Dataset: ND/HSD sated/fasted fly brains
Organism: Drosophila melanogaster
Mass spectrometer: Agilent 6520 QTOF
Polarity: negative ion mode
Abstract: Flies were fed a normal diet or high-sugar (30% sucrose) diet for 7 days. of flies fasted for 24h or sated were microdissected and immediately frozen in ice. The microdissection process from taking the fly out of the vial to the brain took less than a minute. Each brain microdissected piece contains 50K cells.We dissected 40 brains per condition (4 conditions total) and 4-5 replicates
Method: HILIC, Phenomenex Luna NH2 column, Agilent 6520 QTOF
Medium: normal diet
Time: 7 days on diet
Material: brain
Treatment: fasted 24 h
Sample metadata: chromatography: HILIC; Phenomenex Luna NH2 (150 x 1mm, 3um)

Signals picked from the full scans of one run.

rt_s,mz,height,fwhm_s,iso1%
839,204.913,2.7e3,67,-
839,156.952,2.4e3,81,-
847,173.104,7.7e3,65,-
847,195.081,2.5e3,16,-
848,248.972,2.3e3,8,-
849,978.986,5.1e3,12,81
856,964.969,4.1e3,13,-
859,965.471,3.6e3,14,47
876,337.077,4.3e3,20,-
892,292.890,2.2e3,9,-
918,286.911,3.1e3,65,-
943,303.022,3.2e3,9,-
944,132.030,6.8e4,13,6
944,154.012,8.2e3,14,-
944,169.985,8.1e3,13,8
944,287.049,3.7e3,10,-
945,115.004,3.5e3,13,-
954,128.035,7.4e3,15,10
954,168.027,4.2e3,16,-
955,146.045,5.5e4,15,7
955,578.008,2.4e3,14,30
956,540.053,1.1e4,13,19
956,662.101,6.5e3,13,30
956,184.001,6.4e3,15,9
974,132.936,3.1e3,137,-
974,192.903,2.2e3,109,-
974,138.940,2.1e3,82,-
978,172.957,2.4e4,314,-
1022,155.947,2.1e3,179,-
1023,174.955,2.5e3,98,-
1025,274.103,3.7e3,12,18
1025,445.051,2.2e3,12,-
1033,136.937,4.7e3,183,-
1037,140.012,2.3e3,14,-
1057,173.957,2.8e3,187,-
1063,233.924,4.4e3,107,-
1066,258.038,4.0e3,12,11
1067,292.891,8.6e3,116,-
1067,174.956,2.8e3,49,-
1070,210.927,2.9e3,64,-
1070,366.887,2.2e3,49,-
1074,364.889,3.9e3,80,-
1075,210.918,2.7e3,154,-
1079,234.923,3.2e3,94,-
1081,310.902,5.1e3,100,-
1082,288.909,4.5e3,73,-
1085,286.912,8.7e3,96,-
1087,232.924,2.2e4,127,-
1093,560.140,4.9e3,12,-
1098,208.934,5.2e3,73,-
1103,370.868,2.7e3,103,-
1105,306.077,3.4e4,22,14
1106,321.087,2.2e3,19,16
1109,174.955,2.5e3,35,-
1116,154.947,1.6e4,283,-
1116,288.909,3.8e3,11,-
1116,234.922,2.9e3,14,-
1123,336.898,9.6e3,50,24
1123,248.973,4.8e3,10,-
1123,534.808,3.7e3,23,41
1123,456.832,2.9e3,16,-
1123,414.874,2.7e3,20,32
1123,352.858,2.4e3,84,-
1123,412.824,2.2e3,23,-
1123,473.844,2.1e3,9,-
1123,578.815,2.1e3,14,45
1124,291.084,3.3e4,6,13
1124,396.865,9.7e3,24,30
1124,474.841,8.0e3,17,39
1124,395.868,2.8e3,18,-
1124,351.010,2.6e3,8,-
1124,335.902,2.4e3,53,-
1125,329.030,2.2e4,8,14
1125,258.921,4.0e3,94,-
1125,351.013,2.9e3,7,-
1126,275.090,3.1e3,5,-
1127,261.072,3.1e3,8,-
1128,188.056,1.1e4,9,8
1128,344.005,6.5e3,9,15
1131,130.051,4.9e4,10,6
1132,174.041,2.8e5,10,9
1132,115.004,6.3e3,10,-
1132,88.041,6.2e3,11,-
1132,196.022,5.8e3,9,8
1132,371.070,3.1e3,7,-
1133,114.020,6.4e3,11,-
1133,156.029,5.4e3,11,-
1133,211.996,3.3e3,9,-
1142,137.042,2.9e4,5,-
1142,119.036,8.5e3,11,-
1142,115.018,5.5e3,6,-
1142,117.033,5.2e3,5,-
1142,136.951,3.8e3,6,-
1143,133.029,1.8e4,5,-
1143,154.962,1.5e4,5,-
1143,237.003,4.6e3,6,-
1143,258.936,3.7e3,6,-
1144,172.972,2.1e4,6,12
1147,207.076,2.6e3,11,-
1147,115.012,2.5e3,4,-
